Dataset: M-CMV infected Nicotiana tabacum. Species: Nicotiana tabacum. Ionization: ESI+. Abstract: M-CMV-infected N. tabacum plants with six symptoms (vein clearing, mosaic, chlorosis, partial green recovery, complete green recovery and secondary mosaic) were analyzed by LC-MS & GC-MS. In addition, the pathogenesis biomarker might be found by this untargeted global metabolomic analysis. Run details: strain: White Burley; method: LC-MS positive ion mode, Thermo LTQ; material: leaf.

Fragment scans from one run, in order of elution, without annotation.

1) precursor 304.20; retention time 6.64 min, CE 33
110.97 (22)
199.17 (228)
272.03 (13)
286.37 (364)
287.00 (999)

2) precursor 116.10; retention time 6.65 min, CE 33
70.00 (20)
83.14 (118)
83.79 (999)
84.85 (21)
86.79 (60)
87.95 (36)
96.96 (156)
97.95 (37)
98.95 (27)
115.92 (925)

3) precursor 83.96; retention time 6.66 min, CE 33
83.09 (35)
83.86 (999)

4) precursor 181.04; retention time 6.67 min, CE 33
132.24 (75)
133.01 (637)
134.04 (999)
135.09 (215)
148.00 (15)
148.96 (94)
160.98 (29)
162.11 (90)
163.01 (420)
164.14 (32)

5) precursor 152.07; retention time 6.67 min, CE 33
88.93 (22)
106.98 (23)
109.05 (25)
119.96 (17)
123.05 (667)
124.08 (120)
125.08 (31)
132.99 (106)
134.84 (999)
152.07 (108)

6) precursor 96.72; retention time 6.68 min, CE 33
68.98 (3)
79.06 (3)
96.83 (999)

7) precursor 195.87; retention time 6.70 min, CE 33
163.87 (999)
177.07 (44)
177.98 (21)
179.08 (14)
181.70 (45)

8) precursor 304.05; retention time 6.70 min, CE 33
110.88 (17)
198.46 (13)
199.12 (152)
271.06 (12)
272.05 (16)
285.16 (17)
285.98 (76)
286.89 (999)

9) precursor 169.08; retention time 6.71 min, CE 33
121.97 (66)
122.94 (67)
131.89 (18)
133.01 (19)
136.94 (52)
140.20 (127)
140.93 (999)
149.92 (94)
150.96 (309)
151.97 (115)

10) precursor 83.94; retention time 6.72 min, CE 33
54.96 (1)
83.83 (999)

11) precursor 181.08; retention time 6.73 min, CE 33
132.06 (52)
133.03 (616)
134.03 (999)
135.01 (248)
148.21 (16)
148.88 (89)
161.04 (21)
162.10 (77)
162.96 (382)
164.01 (38)

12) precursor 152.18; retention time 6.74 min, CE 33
106.89 (33)
108.96 (22)
120.99 (25)
123.00 (618)
123.94 (114)
124.90 (36)
132.96 (105)
134.17 (109)
135.04 (999)
151.95 (97)
